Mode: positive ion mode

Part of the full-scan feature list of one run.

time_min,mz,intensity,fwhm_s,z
0.79,1176.424,6.3e1,2,-
0.79,1384.370,6.3e1,4,-
0.79,1466.322,5.7e1,3,-
0.80,448.755,5.4e1,6,-
0.81,212.852,4.3e2,2,-
0.81,214.852,1.1e2,2,-
0.82,185.037,6.8e2,2,-
0.82,171.021,3.6e2,2,-
0.82,175.124,1.6e2,2,-
0.82,105.114,6.9e1,3,-
0.83,544.743,7.8e1,2,-
0.83,680.669,7.0e1,2,-
0.83,133.065,6.3e1,2,-
0.84,104.106,4.5e2,4,-
0.84,147.079,3.3e2,4,-
0.84,305.140,9.5e1,3,-
0.84,134.048,8.0e1,2,-
0.85,186.025,7.9e1,3,-
0.85,148.061,5.7e2,3,-
0.85,130.050,4.5e2,4,1
0.85,104.073,1.4e2,3,-
0.85,102.057,1.2e2,3,1
0.85,258.114,1.0e2,4,-
0.86,215.023,9.1e1,3,-
0.86,149.069,7.8e1,3,-
0.88,219.032,1.4e2,4,-
0.90,138.055,3.8e2,3,-
0.90,455.120,3.5e2,2,-
0.90,293.069,4.2e2,3,-
0.91,295.069,6.0e1,2,-
0.92,427.100,7.8e1,4,-
0.92,161.097,5.9e1,3,-
0.93,116.071,3.2e2,3,-
0.93,576.108,6.9e1,6,-
0.94,543.137,1.0e3,4,1
0.94,325.117,7.3e2,2,1
0.94,382.085,6.9e2,6,-
0.94,383.085,5.1e2,6,1
0.94,335.068,4.0e2,3,-
0.94,127.041,3.3e2,3,-
0.94,705.195,2.4e2,3,-
0.94,365.110,2.3e2,5,-
0.94,490.185,2.0e2,4,1
0.94,505.183,1.8e2,2,-
0.94,685.246,1.6e2,2,-
0.94,523.192,1.4e2,3,-
0.94,289.096,1.3e2,3,-
0.94,361.141,1.3e2,2,-
0.95,343.129,3.8e2,3,-
0.95,276.121,3.6e2,6,-
0.95,145.053,2.1e2,3,-
0.95,163.064,1.3e2,3,-
0.95,783.228,9.9e1,4,1
0.95,541.143,9.6e1,4,-
0.95,279.053,9.3e1,4,-
0.95,123.058,9.2e1,2,-
0.95,883.261,8.5e1,3,1
0.96,348.073,6.4e2,2,-
0.96,723.201,3.5e2,4,-
0.96,276.125,3.2e2,3,-
0.96,1065.322,1.5e2,4,1
0.96,484.127,1.1e2,2,1
0.96,261.043,9.4e1,5,-
0.96,476.170,8.7e1,5,-
0.96,558.095,6.2e1,4,-
0.96,738.161,1.6e2,5,1
0.96,396.041,9.4e1,8,-
0.96,489.197,8.1e1,3,-
0.97,276.001,6.8e1,4,-
0.97,837.146,5.9e1,3,-
0.98,859.132,6.9e1,2,-
1.00,517.011,7.7e1,5,-
1.01,118.088,1.0e2,3,-
1.01,460.208,7.2e1,3,-
1.01,495.015,5.7e1,3,-
1.11,277.037,5.9e1,8,-
1.12,277.975,8.3e1,6,-
1.29,118.088,1.3e2,4,-
1.30,348.073,8.1e2,3,1
1.30,146.097,8.1e1,2,-
1.34,185.012,9.2e1,6,-
1.42,133.035,7.6e1,5,-
1.43,150.062,1.2e2,5,-
1.47,169.018,1.9e2,3,-
1.47,242.997,1.4e2,3,-
1.47,141.022,5.9e1,4,-
1.47,113.027,5.6e1,3,-
1.48,337.093,2.2e2,3,2
1.48,449.976,7.4e1,3,-
1.49,409.021,6.5e1,2,-
1.50,393.987,2.8e2,3,-
1.50,129.020,2.2e2,4,-
1.50,437.979,2.2e2,3,-
1.50,139.006,2.2e2,3,1
1.50,111.010,8.9e1,3,-
1.50,157.017,7.6e1,3,-
1.50,440.992,5.7e1,4,-
1.51,348.074,5.7e1,4,-
1.66,165.057,2.4e2,8,-
1.67,123.046,2.5e2,7,1
1.68,322.090,1.1e2,14,1
1.75,141.963,6.1e1,22,-
1.81,330.063,7.0e1,4,-
1.83,332.139,1.6e2,3,-
1.83,113.036,7.8e1,3,1
1.87,182.082,5.2e2,2,-
1.87,165.057,3.6e2,3,-
1.87,136.078,1.9e2,4,1
1.87,183.090,7.0e1,3,-
1.87,123.048,6.4e1,5,-
1.88,307.081,3.3e2,3,1
1.88,613.165,2.7e2,3,1
1.88,346.059,1.9e2,3,1
1.88,307.587,1.1e2,4,-
1.88,355.078,7.7e1,4,-
1.88,152.061,6.5e1,3,-
1.88,130.054,5.7e1,4,-
1.89,101.026,1.2e2,4,-
1.89,484.118,9.1e1,5,-
1.95,132.103,3.2e2,3,-
1.95,348.076,2.0e2,3,-
1.98,269.113,2.2e2,4,-
1.98,136.065,2.1e2,4,1
2.04,133.108,5.6e1,3,-
2.11,346.118,9.5e1,3,-
2.16,229.161,7.7e1,4,1
2.27,158.967,7.4e1,26,-
2.44,158.965,9.0e1,10,-
2.55,166.085,6.4e2,2,-
2.55,167.094,1.1e2,3,-
2.55,121.088,7.7e1,3,-
2.55,120.080,5.3e2,2,-
2.68,281.157,5.4e1,3,1
2.71,220.124,2.4e2,2,-
2.73,219.139,8.9e1,2,-
2.85,219.056,1.1e2,3,-
2.93,474.178,2.4e2,3,1
2.93,319.144,6.0e1,3,-
2.98,158.967,9.4e1,39,-
3.15,448.200,3.1e2,3,1
3.20,188.073,5.0e2,3,-
3.20,205.102,2.3e2,3,1
3.26,561.250,1.5e2,3,1
3.31,338.094,1.6e2,3,-
3.35,231.176,1.0e2,3,-
3.39,113.968,6.0e1,74,-
3.42,158.968,9.8e1,4,-
3.57,438.199,6.8e1,3,-
3.60,581.153,3.3e3,3,1
3.60,1161.306,7.5e1,3,1
3.60,563.150,6.6e1,3,-
3.62,580.147,6.2e1,3,-
3.64,438.193,8.2e1,3,-
3.76,408.185,8.0e1,3,-
3.78,595.175,1.4e2,4,1
3.82,406.179,6.1e1,7,-
3.86,563.149,1.0e2,6,-
3.86,581.153,3.7e3,4,1
3.86,580.146,1.1e2,7,-
3.86,613.151,1.0e2,6,1
3.86,245.191,8.4e1,3,-
3.86,1161.322,7.2e1,3,1
3.86,406.172,6.4e1,11,-
3.89,565.158,3.5e3,3,1
3.89,547.152,9.7e1,3,-
3.92,611.164,4.5e3,3,1
3.92,610.162,1.1e2,3,-
3.93,664.083,9.7e1,3,-
3.93,665.087,8.7e1,2,-
3.93,643.162,7.9e1,4,1
4.00,595.175,1.8e2,3,1
4.01,337.060,4.5e2,5,1
4.01,355.076,6.3e1,6,-
4.02,355.070,6.1e1,6,-
4.06,565.157,3.1e3,3,1
4.06,547.152,8.8e1,3,-
4.08,727.219,9.5e1,3,1
4.08,339.069,1.4e3,3,-
4.08,730.063,7.0e1,3,-
4.09,340.082,3.1e2,4,1
4.12,449.110,1.2e3,2,1
4.12,448.109,5.9e1,3,-
4.16,565.153,4.8e3,3,-
4.16,566.165,1.6e3,4,1
4.16,618.079,6.4e1,4,-
4.16,587.149,5.7e1,4,1
4.16,1129.322,5.7e1,3,-
4.17,547.150,1.8e2,4,-
4.26,236.188,2.8e2,3,-
4.29,596.176,2.1e3,3,1
4.29,433.119,2.4e2,3,1
4.29,648.085,1.6e2,3,-
4.29,649.094,1.2e2,3,1
4.29,617.154,7.2e1,4,-
4.33,338.097,6.5e1,2,-
4.34,480.230,2.6e2,3,1
4.39,757.205,2.8e3,3,1
4.40,565.161,1.0e2,4,-
4.41,787.218,2.3e3,3,1
4.42,626.188,2.0e3,3,1
